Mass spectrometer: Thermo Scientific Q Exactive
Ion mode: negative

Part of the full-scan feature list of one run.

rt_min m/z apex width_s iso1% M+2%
15.56 343.898 8.7e3 16 - -
15.56 179.114 8.0e3 37 - -
15.57 181.042 9.1e3 11 - -
15.57 118.969 7.5e3 5 - -
15.57 358.946 7.5e3 8 - -
15.58 119.947 3.4e4 116 - -
15.58 186.958 1.3e4 47 - -
15.58 327.086 1.2e4 32 - -
15.58 307.997 8.6e3 45 - -
15.58 178.962 7.6e3 7 - -
15.59 209.949 1.7e4 28 - -
15.59 162.913 8.3e3 14 - -
15.60 94.951 2.7e4 5 - -
15.61 130.992 4.1e4 18 - -
15.61 155.064 2.6e4 17 - -
15.61 95.010 2.4e4 10 - -
15.61 258.921 1.0e4 26 - -
15.61 157.994 8.3e3 22 - -
15.62 121.014 4.2e4 32 - -
15.62 150.056 7.8e3 11 - -
15.63 231.943 2.6e4 49 - -
15.63 126.951 1.8e4 16 - -
15.63 358.894 9.9e3 34 - -
15.63 334.933 9.2e3 34 - -
15.63 210.931 8.7e3 42 - -
15.63 283.931 8.4e3 30 - -
15.65 141.071 5.9e4 15 - -
15.65 105.954 2.0e4 39 - -
15.65 108.045 8.9e3 5 - -
15.65 98.956 8.1e3 10 - -
15.66 163.076 8.6e3 29 - -
15.66 239.129 8.3e3 13 - -
15.67 310.902 9.6e3 24 - -
15.68 295.182 8.9e3 23 - -
15.68 315.935 7.8e3 7 - -
15.69 252.930 2.5e4 54 - -
15.69 221.066 1.0e4 72 - -
15.69 301.980 8.2e3 13 - -
15.69 362.960 7.5e3 7 - -
15.70 156.998 8.4e4 13 - -
